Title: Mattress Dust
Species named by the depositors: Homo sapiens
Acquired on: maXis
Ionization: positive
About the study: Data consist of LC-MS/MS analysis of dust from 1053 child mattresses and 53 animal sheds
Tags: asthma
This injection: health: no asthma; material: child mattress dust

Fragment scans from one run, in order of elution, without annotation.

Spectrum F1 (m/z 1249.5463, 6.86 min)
1249.5444 <100>, 777.3370 <1>, 650.3127 <1>, 649.3027 <1>, 605.2778 <2>, 433.2065 <2>, 389.1824 <2>, 217.1081 <2>, 173.0812 <3>, 155.0708 <1>

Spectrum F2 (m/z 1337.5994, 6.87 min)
1337.5970 <100>, 867.3983 <1>, 866.4147 <1>, 677.2754 <1>, 650.3058 <1>, 649.3008 <2>, 605.2885 <1>, 434.2103 <1>, 433.2041 <2>, 389.1804 <2>, 261.1341 <1>, 217.1082 <3>, 173.0829 <2>, 155.0715 <2>

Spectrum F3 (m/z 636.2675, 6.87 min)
636.2642 <100>, 489.1651 <8>, 433.2031 <7>, 430.6672 <6>, 430.1646 <6>, 389.1816 <11>, 361.1171 <14>, 322.1149 <8>, 317.0926 <5>, 316.1470 <5>, 291.0763 <5>, 273.0672 <14>, 251.0797 <9>, 218.1078 <6>, 217.1076 <33>, 199.0964 <7>, 174.0851 <5>, 173.0807 <40>, 156.0733 <7>, 155.0708 <63>, 111.0433 <15>, 101.0580 <5>

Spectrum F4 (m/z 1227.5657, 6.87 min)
1209.5474 <9>, 1081.5090 <10>, 993.4547 <10>, 866.4117 <15>, 865.4040 <21>, 821.3834 <19>, 777.3499 <15>, 650.3073 <21>, 649.3061 <60>, 606.2817 <11>, 605.2786 <38>, 561.2515 <19>, 434.2092 <20>, 433.2076 <100>, 390.1825 <13>, 389.1809 <57>, 345.1550 <10>, 261.1329 <15>, 218.1115 <10>, 217.1078 <64>, 173.0813 <52>, 155.0708 <54>

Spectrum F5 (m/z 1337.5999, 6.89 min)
1337.5984 <100>, 866.4084 <2>, 865.4150 <1>, 721.3126 <2>, 677.7906 <1>, 677.2868 <1>, 651.3040 <1>, 650.3133 <1>, 649.3064 <2>, 434.2101 <2>, 433.2052 <4>, 389.1810 <2>, 261.1375 <1>, 217.1088 <3>, 173.0815 <2>, 155.0697 <2>

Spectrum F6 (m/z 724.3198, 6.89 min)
724.3191 <100>, 722.3192 <3>, 721.8143 <3>, 721.3113 <5>, 660.8011 <1>, 574.7613 <1>, 574.2581 <1>, 552.7481 <1>, 552.2491 <2>, 466.7115 <2>, 466.2094 <2>, 433.2044 <4>, 389.1813 <1>, 273.0630 <1>, 261.1325 <2>, 251.0808 <1>, 218.1117 <1>, 217.1070 <7>, 173.0811 <7>, 156.0748 <1>, 155.0706 <12>, 111.0450 <2>

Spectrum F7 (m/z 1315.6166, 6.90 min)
1298.6082 <15>, 1297.6050 <17>, 1081.4983 <26>, 866.4067 <24>, 865.4043 <48>, 821.3777 <22>, 777.3500 <12>, 693.3273 <16>, 650.3069 <29>, 649.3043 <78>, 605.2814 <38>, 561.2532 <13>, 477.2323 <29>, 434.2093 <25>, 433.2060 <100>, 390.1823 <14>, 389.1798 <48>, 261.1335 <39>, 218.1089 <18>, 217.1072 <84>, 173.0812 <51>, 155.0710 <88>

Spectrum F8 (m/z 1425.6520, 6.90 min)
1425.6509 <100>, 1360.5511 <2>, 1082.5043 <2>, 866.4125 <2>, 865.4051 <2>, 721.8115 <3>, 649.3069 <2>, 434.2091 <2>, 433.2094 <2>, 261.1343 <2>, 173.0824 <2>, 155.0704 <2>

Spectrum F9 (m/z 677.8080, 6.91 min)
649.3010 <7>, 552.7498 <10>, 552.2436 <8>, 489.1642 <11>, 466.2109 <7>, 444.1976 <7>, 433.2073 <24>, 430.6659 <7>, 422.1851 <7>, 389.1800 <12>, 361.1164 <26>, 358.1614 <7>, 273.0621 <11>, 261.1290 <8>, 251.0807 <12>, 218.1097 <9>, 217.1088 <45>, 174.0834 <10>, 173.0812 <70>, 156.0748 <12>, 155.0707 <100>, 111.0441 <20>

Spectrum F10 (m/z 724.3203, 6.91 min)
724.3188 <100>, 722.8145 <2>, 722.3162 <3>, 721.8083 <3>, 721.3143 <3>, 660.7899 <2>, 574.2628 <2>, 561.2480 <1>, 552.2470 <2>, 466.7084 <2>, 466.2083 <2>, 444.1982 <3>, 434.2127 <2>, 433.2061 <2>, 273.0663 <1>, 261.1325 <2>, 251.0803 <2>, 217.1088 <5>, 173.0804 <5>, 156.0743 <3>, 155.0709 <16>, 111.0438 <4>

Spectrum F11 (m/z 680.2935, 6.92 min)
680.2924 <100>, 660.2951 <3>, 466.2141 <2>, 444.1966 <3>, 433.2133 <4>, 389.1796 <3>, 361.1194 <4>, 251.0817 <3>, 217.1078 <12>, 199.0920 <3>, 174.0854 <4>, 173.0804 <20>, 155.0711 <20>, 111.0428 <5>, 101.0639 <3>

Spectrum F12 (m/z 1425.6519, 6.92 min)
1425.6482 <100>, 433.2031 <2>, 217.1089 <2>, 155.0710 <4>

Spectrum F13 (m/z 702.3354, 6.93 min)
649.2999 <9>, 477.2366 <5>, 434.2078 <11>, 433.2052 <27>, 424.1950 <5>, 389.1851 <15>, 371.1678 <5>, 316.1517 <11>, 261.1335 <17>, 218.1125 <10>, 217.1073 <46>, 208.1017 <9>, 173.0813 <53>, 156.0727 <15>, 155.0711 <100>, 111.0447 <18>

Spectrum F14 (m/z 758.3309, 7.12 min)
758.3287 <100>, 217.1079 <12>, 173.0809 <15>, 155.0694 <19>

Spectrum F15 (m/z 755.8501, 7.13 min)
649.3006 <18>, 433.2064 <31>, 389.1777 <24>, 227.1255 <43>, 218.1083 <19>, 217.1066 <100>, 174.0843 <20>, 173.0816 <68>, 156.0756 <29>, 155.0702 <97>, 111.0444 <25>

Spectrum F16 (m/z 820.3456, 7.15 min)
820.3436 <100>, 818.8389 <5>, 818.3740 <4>, 816.3808 <4>, 433.2031 <9>, 389.1844 <7>, 219.0801 <5>, 218.1085 <4>, 217.1083 <17>, 173.0814 <10>, 155.0701 <22>, 111.0436 <7>

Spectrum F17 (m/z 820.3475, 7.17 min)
820.3456 <100>, 818.3594 <5>, 816.8613 <4>, 433.2091 <8>, 219.0755 <4>, 217.1082 <15>, 173.0784 <12>, 156.0703 <5>, 155.0722 <12>, 111.0434 <4>

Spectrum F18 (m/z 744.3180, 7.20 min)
744.3167 <100>, 689.3024 <2>, 638.2808 <2>, 538.2302 <2>, 530.7335 <3>, 530.2360 <4>, 433.2086 <2>, 430.6653 <2>, 422.1814 <3>, 408.1573 <2>, 389.1775 <2>, 361.1168 <4>, 273.0616 <2>, 217.1071 <14>, 174.0835 <3>, 173.0811 <18>, 156.0741 <3>, 155.0712 <17>, 111.0442 <4>

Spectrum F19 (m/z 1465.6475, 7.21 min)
1465.6444 <100>, 650.3070 <4>, 649.3065 <5>, 433.2081 <7>, 389.1796 <6>, 217.1069 <7>, 155.0724 <4>

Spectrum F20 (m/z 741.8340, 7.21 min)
705.2632 <12>, 689.3067 <12>, 539.2214 <12>, 538.2157 <18>, 531.2353 <12>, 530.2324 <12>, 490.1784 <12>, 433.2059 <28>, 430.6683 <13>, 430.1634 <18>, 422.1902 <22>, 389.1830 <19>, 361.1152 <38>, 273.0625 <12>, 261.1370 <15>, 251.0837 <13>, 218.1111 <17>, 217.1066 <81>, 173.0809 <73>, 156.0707 <15>, 155.0706 <100>, 111.0423 <18>

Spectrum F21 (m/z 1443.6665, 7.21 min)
1082.5103 <11>, 1081.5034 <17>, 1037.4807 <12>, 993.4496 <16>, 866.4098 <18>, 865.4068 <41>, 821.3768 <26>, 777.3492 <22>, 650.3065 <20>, 649.3065 <69>, 606.2802 <12>, 605.2797 <41>, 561.2525 <17>, 434.2082 <31>, 433.2073 <100>, 390.1858 <18>, 389.1812 <65>, 345.1542 <12>, 261.1326 <14>, 217.1082 <60>, 173.0807 <62>, 155.0713 <53>

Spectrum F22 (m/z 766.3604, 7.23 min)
693.3301 <5>, 649.3060 <14>, 605.2831 <8>, 477.2323 <9>, 434.2103 <13>, 433.2071 <52>, 424.1991 <8>, 390.1850 <5>, 389.1797 <31>, 371.1708 <5>, 345.1538 <8>, 316.1514 <9>, 261.1333 <18>, 218.1104 <8>, 217.1077 <70>, 208.1015 <11>, 199.0968 <8>, 174.0854 <8>, 173.0814 <55>, 156.0747 <10>, 155.0714 <100>, 111.0449 <16>

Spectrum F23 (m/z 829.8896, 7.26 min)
768.8563 <21>, 660.3059 <37>, 649.3015 <18>, 574.7562 <20>, 574.2632 <21>, 552.2489 <30>, 477.2322 <17>, 466.2073 <21>, 444.1993 <17>, 433.2072 <67>, 389.1788 <21>, 358.1572 <34>, 261.1349 <31>, 217.1085 <100>, 173.0803 <93>, 155.0708 <99>, 111.0458 <25>

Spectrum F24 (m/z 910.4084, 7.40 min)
910.4088 <100>, 535.7410 <4>, 443.2291 <5>, 434.2074 <4>, 433.2099 <7>, 261.1312 <4>, 227.1299 <3>, 217.1068 <11>, 173.0804 <8>, 155.0708 <14>, 111.0445 <5>

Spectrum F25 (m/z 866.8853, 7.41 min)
866.8844 <100>, 433.2079 <6>, 227.1304 <8>, 217.1077 <19>, 173.0809 <18>, 155.0713 <17>, 111.0444 <5>

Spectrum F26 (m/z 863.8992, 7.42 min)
435.2158 <14>, 435.1703 <17>, 434.2087 <19>, 433.2102 <44>, 389.1827 <18>, 261.1382 <33>, 227.1264 <13>, 219.0755 <26>, 217.1089 <100>, 199.0980 <20>, 173.0824 <68>, 156.0754 <14>, 155.0712 <100>, 111.0422 <18>

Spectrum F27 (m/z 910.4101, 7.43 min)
910.4096 <100>, 649.3101 <5>, 434.2107 <7>, 433.2059 <15>, 389.1805 <8>, 325.1467 <4>, 281.1090 <5>, 261.1309 <8>, 227.1263 <4>, 219.0791 <5>, 218.1094 <5>, 217.1089 <29>, 199.0978 <4>, 174.0833 <5>, 173.0813 <25>, 155.0710 <31>, 111.0420 <6>

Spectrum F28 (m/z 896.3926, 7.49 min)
896.3917 <100>, 876.3901 <3>, 769.3570 <2>, 768.3552 <2>, 649.3001 <3>, 561.2543 <3>, 477.2242 <2>, 433.2060 <10>, 422.6819 <2>, 389.1793 <3>, 345.1535 <2>, 217.1075 <13>, 173.0805 <8>, 155.0711 <15>, 111.0447 <3>

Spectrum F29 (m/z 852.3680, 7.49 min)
852.3663 <100>, 530.2388 <5>, 433.2056 <9>, 389.1823 <6>, 314.1353 <4>, 218.1086 <5>, 217.1061 <25>, 173.0810 <23>, 156.0771 <10>, 155.0705 <26>, 111.0445 <5>

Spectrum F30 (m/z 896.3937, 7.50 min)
896.3934 <100>, 768.3461 <2>, 660.7932 <2>, 660.2971 <2>, 649.3110 <4>, 574.2596 <2>, 561.2560 <2>, 530.2432 <2>, 477.2249 <2>, 434.2068 <2>, 433.2057 <13>, 390.1839 <2>, 389.1803 <4>, 345.1517 <2>, 261.1325 <3>, 218.1109 <3>, 217.1078 <12>, 199.0976 <3>, 173.0816 <13>, 156.0757 <2>, 155.0708 <20>, 111.0435 <3>

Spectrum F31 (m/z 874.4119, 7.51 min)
865.4018 <11>, 693.3333 <9>, 650.3098 <7>, 649.3056 <23>, 605.2811 <14>, 532.2512 <7>, 477.2319 <13>, 434.2081 <17>, 433.2071 <84>, 424.1996 <6>, 390.1848 <9>, 389.1817 <40>, 345.1538 <7>, 316.1523 <12>, 261.1335 <26>, 218.1121 <9>, 217.1074 <81>, 208.1030 <8>, 173.0817 <53>, 156.0736 <12>, 155.0711 <100>, 111.0444 <14>

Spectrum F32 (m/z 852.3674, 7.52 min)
852.3654 <100>, 649.3148 <5>, 638.2868 <5>, 434.2025 <10>, 433.2054 <20>, 422.1834 <6>, 389.1795 <10>, 371.1705 <6>, 327.1481 <6>, 261.1311 <5>, 251.0768 <6>, 218.1120 <5>, 217.1091 <22>, 173.0803 <24>, 156.0763 <6>, 155.0709 <31>, 129.0535 <5>, 111.0441 <9>

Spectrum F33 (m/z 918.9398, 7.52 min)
866.3989 <8>, 865.4028 <18>, 650.3051 <14>, 649.3058 <39>, 606.2866 <8>, 605.2791 <14>, 477.2336 <26>, 435.2150 <8>, 434.2125 <17>, 433.2063 <97>, 390.1902 <8>, 389.1809 <25>, 371.1753 <8>, 345.1527 <7>, 316.1547 <11>, 261.1332 <37>, 218.1122 <9>, 217.1078 <76>, 173.0812 <55>, 156.0743 <9>, 155.0714 <100>, 111.0443 <11>

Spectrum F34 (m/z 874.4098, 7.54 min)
865.3953 <12>, 694.3234 <8>, 693.3257 <9>, 650.3075 <9>, 649.3049 <18>, 605.2748 <12>, 477.2317 <9>, 434.2117 <15>, 433.2066 <79>, 390.1839 <9>, 389.1807 <32>, 371.1687 <8>, 345.1591 <13>, 316.1497 <13>, 261.1333 <20>, 218.1082 <12>, 217.1080 <67>, 174.0846 <8>, 173.0811 <74>, 156.0737 <16>, 155.0708 <100>, 111.0453 <12>

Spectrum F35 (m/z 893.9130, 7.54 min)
660.3000 <11>, 649.2952 <16>, 477.2298 <10>, 434.2006 <13>, 433.2062 <44>, 389.1816 <23>, 345.1580 <11>, 261.1350 <10>, 217.1072 <52>, 173.0816 <56>, 156.0710 <10>, 155.0709 <100>, 111.0436 <17>

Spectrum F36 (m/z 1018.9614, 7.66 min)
1018.9570 <100>, 649.3066 <5>, 477.2341 <6>, 443.2247 <5>, 434.2099 <5>, 433.2068 <14>, 389.1751 <14>, 261.1324 <7>, 217.1100 <24>, 173.0810 <21>, 155.0713 <22>

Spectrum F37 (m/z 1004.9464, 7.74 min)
1004.9442 <100>, 993.4514 <2>, 877.3978 <2>, 876.8917 <2>, 876.3864 <2>, 790.3518 <2>, 768.8405 <2>, 768.3481 <2>, 682.8033 <2>, 650.3118 <3>, 649.3088 <6>, 561.2435 <2>, 552.2460 <2>, 434.2048 <5>, 433.2073 <11>, 389.1801 <4>, 261.1325 <2>, 217.1073 <16>, 173.0817 <10>, 156.0733 <3>, 155.0703 <14>, 111.0438 <2>

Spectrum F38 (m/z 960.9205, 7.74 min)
960.9189 <100>, 649.3027 <6>, 434.2165 <5>, 433.2066 <22>, 390.1825 <5>, 389.1835 <10>, 345.1583 <8>, 217.1081 <20>, 173.0817 <26>, 156.0746 <5>, 155.0720 <18>

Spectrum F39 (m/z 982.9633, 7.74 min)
909.4323 <8>, 865.4017 <18>, 693.3281 <8>, 650.3079 <13>, 649.3073 <46>, 605.2787 <19>, 561.2532 <9>, 477.2323 <15>, 434.2104 <23>, 433.2060 <98>, 424.2018 <9>, 390.1833 <15>, 389.1805 <51>, 345.1530 <9>, 316.1481 <12>, 261.1337 <27>, 217.1075 <78>, 174.0850 <8>, 173.0810 <67>, 156.0755 <12>, 155.0708 <100>, 111.0446 <8>

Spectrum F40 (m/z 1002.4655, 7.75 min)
984.4371 <10>, 876.8904 <10>, 876.3861 <24>, 768.3423 <16>, 650.3105 <12>, 649.3088 <38>, 605.2797 <14>, 561.2530 <10>, 477.2432 <13>, 434.2068 <17>, 433.2062 <96>, 390.1870 <14>, 389.1805 <39>, 371.1684 <12>, 345.1543 <15>, 261.1344 <19>, 218.1104 <13>, 217.1075 <76>, 199.0959 <11>, 173.0813 <67>, 155.0710 <100>, 111.0431 <19>

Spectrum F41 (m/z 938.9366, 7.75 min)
865.4064 <14>, 650.3137 <11>, 649.3068 <30>, 605.2784 <13>, 561.2523 <9>, 434.2078 <19>, 433.2067 <70>, 424.2018 <8>, 390.1827 <10>, 389.1827 <54>, 371.1668 <9>, 345.1532 <8>, 316.1510 <15>, 261.1323 <13>, 218.1100 <9>, 217.1076 <92>, 208.1018 <11>, 199.0959 <8>, 174.0832 <9>, 173.0818 <65>, 155.0712 <100>, 111.0440 <12>

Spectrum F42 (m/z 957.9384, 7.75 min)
649.2978 <14>, 638.2822 <11>, 489.1655 <10>, 477.2325 <10>, 435.2096 <11>, 434.2175 <19>, 433.2066 <50>, 422.6815 <12>, 422.1873 <8>, 389.1805 <19>, 345.1515 <11>, 327.1455 <14>, 261.1307 <12>, 217.1091 <100>, 173.0803 <46>, 156.0725 <25>, 155.0698 <41>, 111.0434 <11>

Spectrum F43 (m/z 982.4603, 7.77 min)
866.4157 <8>, 865.4048 <14>, 650.3043 <16>, 649.3054 <43>, 606.2828 <8>, 605.2793 <15>, 532.2467 <8>, 477.2315 <17>, 434.2080 <29>, 433.2073 <100>, 390.1844 <8>, 389.1808 <38>, 371.1741 <8>, 345.1553 <9>, 316.1524 <10>, 261.1348 <28>, 218.1107 <10>, 217.1069 <79>, 199.0942 <8>, 173.0812 <57>, 156.0744 <9>, 155.0709 <93>

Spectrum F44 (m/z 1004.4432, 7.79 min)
1004.4387 <100>, 649.3024 <5>, 434.2087 <4>, 433.2040 <11>, 389.1805 <5>, 261.1347 <5>, 217.1069 <10>, 173.0814 <9>, 155.0692 <17>, 111.0465 <3>

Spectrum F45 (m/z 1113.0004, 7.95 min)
1112.9932 <100>, 649.3077 <20>, 606.3098 <6>, 606.2665 <6>, 561.2590 <5>, 477.2357 <5>, 434.2087 <10>, 433.2050 <29>, 389.1795 <11>, 371.1691 <6>, 327.1447 <5>, 261.1327 <8>, 217.1079 <24>, 173.0820 <11>, 155.0705 <25>, 111.0451 <6>

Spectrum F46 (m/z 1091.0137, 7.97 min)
1081.5077 <9>, 865.4050 <15>, 821.3796 <11>, 693.3343 <10>, 650.3098 <9>, 649.3065 <43>, 606.2849 <8>, 605.2813 <14>, 477.2341 <19>, 434.2110 <19>, 433.2073 <83>, 424.2021 <8>, 390.1859 <10>, 389.1800 <45>, 316.1518 <8>, 261.1327 <25>, 218.1116 <10>, 217.1078 <69>, 173.0813 <53>, 156.0733 <14>, 155.0710 <100>, 111.0430 <9>

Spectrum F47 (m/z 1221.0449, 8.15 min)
1221.0419 <100>, 777.3610 <5>, 650.3126 <8>, 649.3077 <8>, 605.2782 <5>, 561.2438 <5>, 477.2328 <6>, 434.2095 <8>, 433.2076 <35>, 389.1805 <8>, 371.1651 <5>, 345.1474 <5>, 261.1366 <8>, 218.1100 <7>, 217.1066 <19>, 173.0819 <12>, 155.0704 <36>, 111.0457 <5>

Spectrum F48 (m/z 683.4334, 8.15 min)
683.4323 <100>, 155.0685 <2>

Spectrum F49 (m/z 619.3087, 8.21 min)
619.3088 <100>, 539.3572 <2>, 500.3601 <2>, 499.3548 <6>, 247.2063 <3>, 159.1389 <2>, 133.0880 <4>

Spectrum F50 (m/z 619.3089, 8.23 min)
619.3082 <100>, 617.4064 <3>, 539.3605 <2>, 500.3659 <2>, 499.3583 <8>, 217.1055 <3>

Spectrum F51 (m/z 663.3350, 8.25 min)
663.3342 <100>, 583.3748 <1>, 563.4013 <1>, 561.4056 <2>, 544.3857 <2>, 543.3868 <5>, 155.0679 <1>, 133.0846 <1>

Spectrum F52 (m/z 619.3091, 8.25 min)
619.3091 <100>, 515.3551 <2>, 500.3629 <2>, 499.3607 <8>, 177.1107 <3>, 133.0862 <3>

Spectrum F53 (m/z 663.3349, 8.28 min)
663.3345 <100>, 661.4280 <3>, 543.3889 <5>, 133.0862 <2>

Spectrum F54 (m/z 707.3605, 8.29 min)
707.3602 <100>, 607.4252 <4>, 606.4214 <2>, 605.4197 <3>, 587.4086 <4>, 155.0715 <4>, 133.0855 <2>

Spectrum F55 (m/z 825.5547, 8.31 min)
825.5525 <100>

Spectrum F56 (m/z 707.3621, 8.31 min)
707.3620 <100>, 607.4283 <5>, 605.4253 <4>, 587.4177 <4>, 177.1117 <4>

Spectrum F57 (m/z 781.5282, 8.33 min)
781.5286 <100>, 133.0857 <1>

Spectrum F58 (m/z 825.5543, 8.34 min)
825.5532 <100>, 133.0868 <3>

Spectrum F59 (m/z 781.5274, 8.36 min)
781.5271 <100>, 133.0858 <2>

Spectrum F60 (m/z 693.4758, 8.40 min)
693.4751 <100>
